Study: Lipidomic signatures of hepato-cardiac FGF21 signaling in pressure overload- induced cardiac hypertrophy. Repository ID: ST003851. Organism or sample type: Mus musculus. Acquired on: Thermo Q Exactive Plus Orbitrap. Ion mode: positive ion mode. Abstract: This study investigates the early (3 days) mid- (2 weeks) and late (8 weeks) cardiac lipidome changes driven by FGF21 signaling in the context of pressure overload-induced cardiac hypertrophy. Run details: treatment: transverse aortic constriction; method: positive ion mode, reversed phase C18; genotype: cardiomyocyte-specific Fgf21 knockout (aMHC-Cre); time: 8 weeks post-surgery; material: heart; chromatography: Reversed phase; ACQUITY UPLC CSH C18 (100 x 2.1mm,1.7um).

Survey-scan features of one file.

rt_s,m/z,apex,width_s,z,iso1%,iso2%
262,293.1859,5.0e5,210,-,-,-
262,163.0868,4.7e5,52,-,-,-
264,193.1451,6.1e5,316,-,-,-
264,661.4936,4.9e5,19,-,-,-
264,307.2129,4.5e5,150,-,-,-
264,193.0974,4.4e5,17,-,-,-
264,209.2015,4.3e5,24,-,-,-
266,236.1867,7.8e5,17,-,-,-
266,162.1124,6.9e5,133,-,-,-
266,212.1476,5.2e5,214,-,-,-
268,338.3418,4.1e5,38,-,-,-
268,279.1816,4.1e5,20,-,-,-
273,317.2337,4.6e5,85,-,-,-
273,256.1657,4.2e5,23,-,-,-
273,265.1660,3.7e5,15,-,-,-
277,265.2102,5.4e5,30,-,-,-
279,262.1995,5.0e5,199,-,-,-
279,159.1130,4.8e5,34,-,-,-
279,186.1279,4.6e5,29,-,-,-
281,322.2126,5.7e5,220,-,-,-
281,396.3323,4.8e5,137,-,-,-
282,193.1531,5.1e5,17,-,-,-
282,275.1867,4.9e5,94,-,-,-
282,256.1909,4.8e5,62,-,-,-
282,238.1800,3.8e5,15,-,-,-
284,162.1125,6.3e5,43,-,-,-
284,285.3345,4.8e5,116,-,-,-
286,826.5368,9.1e5,7,-,-,-
286,268.2383,5.1e5,92,-,-,-
286,178.0865,4.8e5,235,-,-,-
286,307.2493,4.4e5,36,-,-,-
288,864.5914,7.1e5,9,-,-,-
288,304.2384,4.9e5,256,-,-,-
288,321.2537,4.8e5,38,-,-,-
288,230.1864,4.3e5,17,-,-,-
288,181.1450,4.3e5,69,-,-,-
288,202.1803,4.1e5,17,-,-,-
288,158.1371,4.0e5,22,-,-,-
292,269.1761,5.7e5,314,-,-,-
301,222.1680,7.2e5,19,-,-,-
303,261.2425,5.2e5,49,-,-,-
303,320.2446,4.9e5,205,-,-,-
303,236.1397,4.3e5,45,-,-,-
303,223.1555,4.3e5,13,-,-,-
305,293.1972,4.9e5,56,-,-,-
305,307.2129,4.4e5,36,-,-,-
305,262.1998,4.4e5,21,-,-,-
305,283.2380,4.1e5,11,-,-,-
307,340.3939,5.0e5,66,-,-,-
307,285.2366,5.0e5,43,-,-,-
307,320.2808,4.5e5,76,-,-,-
307,262.2028,4.1e5,9,-,-,-
307,252.1788,4.0e5,11,-,-,-
307,293.2448,3.9e5,7,-,-,-
309,262.1551,4.7e5,38,-,-,-
311,303.2543,5.9e5,307,-,-,-
311,208.1527,4.7e5,13,-,-,-
311,661.4937,4.3e5,20,-,-,-
312,245.1942,5.8e5,34,-,-,-
312,265.1659,4.5e5,23,-,-,-
316,252.1820,5.5e5,51,-,-,-
316,163.0868,5.1e5,59,-,-,-
316,202.1803,4.8e5,11,-,-,-
316,171.1130,4.0e5,49,-,-,-
320,162.1124,5.4e5,12,-,-,-
324,778.5377,5.6e5,9,-,-,-
324,213.1236,4.3e5,17,-,-,-
326,162.1124,6.1e5,9,-,-,-
327,243.1857,4.4e5,9,-,-,-
329,238.1075,5.0e5,292,-,-,-
329,253.2103,4.6e5,34,-,-,-
331,161.1156,5.5e5,26,-,-,-
331,218.1543,5.2e5,292,-,-,-
331,178.1076,4.5e5,26,-,-,-
331,293.1859,4.3e5,13,-,-,-
331,236.1396,4.1e5,26,-,-,-
333,213.1680,5.6e5,309,-,-,-
333,208.1527,5.1e5,29,-,-,-
333,319.2493,5.1e5,24,-,-,-
333,396.3322,4.6e5,51,-,-,-
333,321.2537,4.6e5,27,-,-,-
333,262.1995,4.3e5,29,-,-,-
333,170.1371,4.2e5,10,-,-,-
335,788.5601,7.4e5,8,-,-,-
337,792.5694,6.3e5,15,-,-,-
337,880.6232,5.8e5,13,-,-,-
337,280.1656,5.0e5,24,-,-,-
337,617.4672,4.6e5,11,-,-,-
339,162.1126,5.6e5,19,-,-,-
339,225.1235,5.6e5,334,-,-,-
339,321.2760,5.2e5,48,-,-,-
339,275.1866,4.9e5,21,-,-,-
339,178.0864,4.5e5,13,-,-,-
339,159.1130,4.4e5,20,-,-,-
341,283.2015,4.9e5,9,-,-,-
341,275.1754,4.4e5,32,-,-,-
343,243.1856,4.9e5,17,-,-,-
344,245.1941,4.5e5,15,-,-,-
344,212.1475,4.4e5,26,-,-,-
346,822.6007,9.1e5,7,-,-,-
